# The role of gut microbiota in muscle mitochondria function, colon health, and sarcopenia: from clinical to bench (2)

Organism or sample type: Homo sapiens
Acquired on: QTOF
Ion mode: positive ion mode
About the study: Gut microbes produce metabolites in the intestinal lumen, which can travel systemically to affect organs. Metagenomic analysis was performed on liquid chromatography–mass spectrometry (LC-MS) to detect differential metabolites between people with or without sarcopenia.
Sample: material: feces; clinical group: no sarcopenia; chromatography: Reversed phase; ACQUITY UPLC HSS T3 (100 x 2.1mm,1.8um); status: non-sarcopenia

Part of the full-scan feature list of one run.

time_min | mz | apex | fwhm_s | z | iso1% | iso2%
0.25 | 922.0 | 3.2e5 | 5 | 1 | 13 | -
0.29 | 922.0 | 3.1e5 | 4 | - | - | -
0.31 | 923.0 | 3.9e4 | 4 | - | - | -
0.37 | 922.0 | 3.1e5 | 3 | - | - | -
0.42 | 922.0 | 3.1e5 | 4 | - | - | -
0.45 | 923.0 | 4.1e4 | 18 | - | - | -
0.59 | 922.0 | 3.2e5 | 4 | - | - | -
0.69 | 616.9 | 3.2e3 | 2 | 1 | 36 | -
0.69 | 618.9 | 1.9e3 | 2 | - | - | -
0.69 | 139.9 | 1.9e3 | 2 | - | - | -
0.69 | 376.9 | 3.4e4 | 3 | 1 | 15 | 27
0.69 | 279.0 | 2.1e4 | 3 | 1 | 14 | 23
0.69 | 223.0 | 2.9e3 | 3 | - | - | -
0.69 | 463.0 | 2.1e3 | 3 | 1 | 24 | -
0.70 | 922.0 | 1.8e5 | 6 | - | - | -
0.70 | 136.9 | 2.8e4 | 3 | 1 | 1 | 10
0.70 | 474.9 | 6.4e3 | 3 | 1 | 19 | -
0.70 | 572.9 | 4.6e3 | 3 | 1 | 21 | -
0.70 | 476.9 | 2.4e3 | 3 | - | - | -
0.71 | 332.9 | 1.7e4 | 3 | 1 | 5 | 21
0.71 | 234.9 | 1.2e4 | 3 | 1 | 3 | 18
0.71 | 528.8 | 3.2e3 | 2 | - | - | -
0.71 | 626.8 | 2.3e3 | 2 | - | - | -
0.71 | 574.9 | 2.0e3 | 3 | - | - | -
0.74 | 296.1 | 4.9e3 | 2 | - | - | -
0.75 | 200.1 | 8.6e3 | 2 | 1 | 6 | -
0.77 | 112.1 | 2.9e3 | 3 | - | - | -
0.77 | 145.2 | 2.7e3 | 3 | - | - | -
0.79 | 136.9 | 6.5e3 | 3 | - | - | -
0.79 | 332.9 | 4.0e3 | 2 | - | - | -
0.79 | 234.9 | 3.1e3 | 3 | - | - | -
0.80 | 203.1 | 1.9e4 | 3 | 1 | 5 | -
0.80 | 236.0 | 9.1e3 | 3 | 1 | 6 | 10
0.81 | 104.1 | 8.6e4 | 2 | 1 | 4 | -
0.81 | 160.1 | 7.1e4 | 2 | - | - | -
0.81 | 198.1 | 8.1e3 | 2 | 1 | 18 | -
0.82 | 176.0 | 3.6e4 | 1 | 1 | 5 | -
0.82 | 179.1 | 5.9e3 | 1 | - | - | -
0.82 | 198.1 | 3.9e3 | 2 | - | - | -
0.82 | 132.0 | 2.6e3 | 1 | - | - | -
0.82 | 154.1 | 2.2e3 | 2 | - | - | -
0.82 | 130.1 | 1.9e3 | 1 | - | - | -
0.83 | 922.0 | 1.5e5 | 6 | - | - | -
0.83 | 94.1 | 5.2e4 | 2 | - | - | -
0.83 | 145.1 | 3.0e4 | 2 | - | - | -
0.83 | 165.1 | 2.6e4 | 3 | 1 | 5 | 2
0.83 | 297.2 | 1.7e4 | 2 | 1 | 12 | -
0.83 | 101.1 | 7.1e3 | 2 | - | - | -
0.83 | 253.2 | 3.2e3 | 2 | - | - | -
0.83 | 147.1 | 2.1e3 | 3 | - | - | -
0.84 | 138.1 | 7.5e4 | 3 | 1 | 5 | -
0.84 | 146.1 | 4.7e4 | 2 | 1 | 3 | 1
0.84 | 118.1 | 4.2e3 | 2 | - | - | -
0.84 | 155.1 | 3.8e3 | 2 | - | - | -
0.84 | 128.1 | 3.2e3 | 4 | - | - | -
0.84 | 160.1 | 7.4e5 | 3 | 1 | 5 | 1
0.84 | 130.1 | 6.9e3 | 2 | 1 | 6 | -
0.84 | 230.2 | 5.3e3 | 2 | - | - | -
0.84 | 84.1 | 4.0e3 | 3 | - | - | -
0.84 | 192.1 | 2.3e3 | 3 | - | - | -
0.85 | 168.1 | 6.8e3 | 2 | - | - | -
0.85 | 176.1 | 3.7e3 | 3 | 1 | 11 | -
0.85 | 180.1 | 2.0e3 | 3 | - | - | -
0.86 | 146.1 | 3.3e4 | 2 | 1 | 5 | 2
0.87 | 241.0 | 8.0e3 | 2 | 1 | 18 | -
0.88 | 176.0 | 4.7e3 | 2 | 1 | 9 | -
0.89 | 381.0 | 1.3e4 | 3 | 1 | 26 | -
0.89 | 383.0 | 4.7e3 | 2 | 1 | 18 | 18
0.89 | 303.0 | 3.9e3 | 3 | 1 | 30 | -
0.89 | 129.1 | 3.9e3 | 3 | - | - | -
0.89 | 319.0 | 3.4e3 | 2 | 1 | 24 | -
0.89 | 91.0 | 2.6e3 | 5 | - | - | -
0.89 | 239.0 | 1.1e5 | 5 | 1 | 12 | 15
0.89 | 161.0 | 2.9e4 | 4 | 1 | 12 | 11
0.89 | 129.0 | 9.4e3 | 6 | - | - | -
0.89 | 397.0 | 5.2e3 | 2 | 1 | 22 | 20
0.89 | 146.0 | 3.3e3 | 5 | - | - | -
0.89 | 130.0 | 2.5e3 | 6 | - | - | -
0.89 | 90.5 | 2.1e3 | 6 | - | - | -
0.90 | 255.0 | 6.3e4 | 6 | 1 | 4 | 4
0.90 | 177.0 | 4.0e4 | 7 | 1 | 3 | 3
0.90 | 112.1 | 4.0e4 | 3 | 1 | 4 | -
0.90 | 86.1 | 3.2e4 | 3 | 1 | 4 | -
0.90 | 188.2 | 2.4e4 | 3 | 1 | 7 | -
0.90 | 95.1 | 2.2e4 | 3 | 1 | 5 | -
0.90 | 90.0 | 1.2e4 | 6 | - | - | -
0.90 | 99.0 | 8.9e3 | 7 | - | - | -
0.90 | 156.1 | 5.7e3 | 3 | - | - | -
0.90 | 82.5 | 5.0e3 | 6 | - | - | -
0.90 | 319.0 | 4.3e3 | 2 | 1 | 19 | -
0.90 | 121.5 | 4.0e3 | 6 | - | - | -
0.90 | 83.1 | 3.4e3 | 4 | - | - | -
0.90 | 145.2 | 2.7e3 | 3 | - | - | -
0.90 | 103.1 | 2.4e3 | 3 | - | - | -
0.90 | 129.5 | 2.0e3 | 6 | - | - | -
0.91 | 287.2 | 2.8e3 | 2 | 1 | 16 | -
0.91 | 159.2 | 2.8e3 | 3 | - | - | -
0.91 | 200.2 | 2.0e3 | 3 | - | - | -
0.92 | 202.2 | 7.6e3 | 3 | 1 | 10 | -
0.93 | 101.0 | 3.2e3 | 13 | - | - | -
0.93 | 213.1 | 2.3e3 | 3 | - | - | -
0.93 | 132.1 | 2.3e3 | 2 | - | - | -
0.95 | 72.1 | 1.3e4 | 3 | 1 | 5 | -
0.95 | 138.1 | 5.7e3 | 3 | 1 | 8 | -
0.95 | 84.1 | 5.0e3 | 5 | - | - | -
0.95 | 143.1 | 4.2e3 | 3 | - | - | -
0.95 | 59.0 | 3.0e3 | 12 | - | - | -
0.95 | 132.1 | 2.9e3 | 5 | - | - | -
0.96 | 146.1 | 2.0e4 | 3 | 1 | 7 | -
0.96 | 98.0 | 1.0e4 | 12 | 1 | 8 | 21
0.96 | 195.2 | 3.8e3 | 2 | - | - | -
0.96 | 165.1 | 3.7e3 | 2 | - | - | -
0.96 | 137.0 | 3.5e3 | 12 | - | - | -
0.96 | 216.2 | 1.9e3 | 2 | - | - | -
0.96 | 227.1 | 1.9e3 | 2 | 1 | 18 | -
0.97 | 140.1 | 4.1e3 | 2 | 1 | 10 | -
0.97 | 90.5 | 3.1e3 | 12 | - | - | -
0.97 | 123.1 | 2.2e3 | 6 | - | - | -
0.98 | 79.0 | 4.0e5 | 12 | 1 | 1 | 3
0.98 | 64.0 | 2.5e3 | 14 | - | - | -
0.99 | 160.1 | 6.1e5 | 3 | 1 | 6 | -
0.99 | 154.1 | 3.4e4 | 3 | - | - | -
0.99 | 101.1 | 6.5e3 | 3 | - | - | -
0.99 | 179.1 | 3.4e3 | 1 | 1 | 21 | -
1.00 | 146.2 | 4.3e4 | 2 | - | - | -
1.00 | 252.0 | 5.8e3 | 6 | - | - | -
1.00 | 193.0 | 2.9e3 | 8 | - | - | -
1.00 | 265.1 | 1.9e3 | 3 | - | - | -
1.02 | 86.1 | 1.3e5 | 2 | 1 | 3 | -
1.02 | 179.1 | 1.3e4 | 2 | 1 | 6 | -
1.02 | 149.1 | 4.1e3 | 2 | 1 | 8 | -
1.03 | 128.1 | 1.8e4 | 2 | 1 | 7 | 6
1.03 | 145.1 | 1.8e5 | 2 | - | - | -
1.03 | 155.1 | 2.7e3 | 3 | - | - | -
1.03 | 114.1 | 2.4e3 | 3 | - | - | -
1.03 | 167.1 | 2.2e3 | 3 | - | - | -
1.04 | 175.1 | 5.2e3 | 3 | - | - | -
1.05 | 176.1 | 3.0e3 | 3 | - | - | -
1.06 | 137.1 | 2.3e3 | 4 | - | - | -
1.08 | 139.1 | 2.5e3 | 3 | - | - | -
1.08 | 168.1 | 1.2e5 | 2 | 1 | 5 | -
1.08 | 95.1 | 1.5e4 | 4 | - | - | -
1.09 | 230.2 | 2.4e4 | 2 | - | - | -
1.11 | 180.1 | 6.0e3 | 1 | - | - | -
1.11 | 204.1 | 5.2e3 | 1 | 1 | 12 | -
1.11 | 159.1 | 4.8e3 | 1 | - | - | -
1.11 | 227.1 | 1.9e3 | 6 | 1 | 24 | -
1.12 | 922.0 | 1.8e5 | 19 | - | - | -
1.12 | 182.1 | 8.7e3 | 3 | 1 | 5 | 5
1.12 | 150.1 | 2.6e3 | 2 | - | - | -
1.12 | 219.1 | 2.0e3 | 4 | - | - | -
1.12 | 195.1 | 2.0e3 | 3 | - | - | -
1.13 | 132.1 | 1.8e4 | 1 | 1 | 7 | -
1.13 | 124.0 | 1.7e4 | 2 | - | - | -
1.13 | 137.0 | 1.1e4 | 2 | - | - | -
1.13 | 204.1 | 7.3e3 | 2 | 1 | 9 | -
1.13 | 70.1 | 3.9e3 | 4 | - | - | -
1.13 | 112.1 | 2.4e3 | 3 | - | - | -
1.13 | 136.1 | 2.4e3 | 3 | - | - | -
1.13 | 145.1 | 4.6e4 | 2 | 1 | 6 | 1
1.13 | 95.1 | 1.1e4 | 2 | - | - | -
1.13 | 128.1 | 5.2e3 | 3 | - | - | -
1.13 | 169.1 | 3.8e3 | 3 | - | - | -
1.13 | 175.1 | 2.3e3 | 3 | - | - | -
1.13 | 84.1 | 1.9e3 | 4 | - | - | -
1.14 | 172.1 | 6.4e3 | 2 | 1 | 7 | -
1.14 | 186.1 | 6.1e3 | 4 | 1 | 8 | -
1.14 | 165.1 | 3.3e3 | 6 | - | - | -
1.14 | 200.1 | 2.6e3 | 4 | 1 | 15 | -
1.14 | 69.1 | 2.3e3 | 7 | - | - | -
1.14 | 274.1 | 2.1e3 | 2 | - | - | -
1.15 | 99.0 | 2.2e4 | 2 | - | - | -
1.17 | 125.0 | 6.0e3 | 3 | 1 | 7 | -
1.17 | 170.1 | 2.5e3 | 3 | - | - | -
1.18 | 142.1 | 3.4e4 | 2 | 1 | 6 | -
1.18 | 153.0 | 1.6e4 | 3 | - | - | -
1.18 | 97.0 | 2.8e3 | 3 | - | - | -
1.18 | 125.0 | 4.6e3 | 2 | 1 | 9 | -
1.18 | 181.1 | 2.0e3 | 6 | - | - | -
1.19 | 159.2 | 5.1e5 | 6 | 1 | 7 | -
1.19 | 103.1 | 3.2e3 | 5 | - | - | -
1.20 | 86.1 | 1.5e5 | 4 | 1 | 3 | -
1.20 | 132.1 | 6.6e4 | 3 | 1 | 3 | -
1.20 | 230.1 | 2.4e3 | 3 | - | - | -
1.22 | 99.0 | 2.1e4 | 2 | - | - | -
1.24 | 209.1 | 2.9e3 | 6 | - | - | -
1.25 | 166.1 | 2.3e4 | 4 | 1 | 6 | -
1.25 | 240.1 | 8.2e3 | 3 | 1 | 9 | -
1.27 | 137.0 | 1.2e4 | 2 | - | - | -
1.27 | 189.2 | 2.3e3 | 2 | - | - | -
1.27 | 268.2 | 1.9e3 | 3 | 1 | 19 | 25
1.28 | 189.0 | 5.9e3 | 3 | - | - | -
1.28 | 427.2 | 3.2e3 | 3 | 1 | 20 | -
1.28 | 291.1 | 2.1e3 | 4 | - | - | -
1.29 | 99.0 | 3.1e4 | 3 | 1 | 2 | -
1.29 | 137.0 | 1.7e4 | 3 | 1 | 2 | -
1.30 | 244.2 | 1.0e4 | 2 | - | - | -
1.32 | 156.1 | 1.1e4 | 5 | 1 | 6 | -
1.32 | 152.1 | 3.1e3 | 4 | - | - | -
1.33 | 185.1 | 2.1e3 | 5 | - | - | -
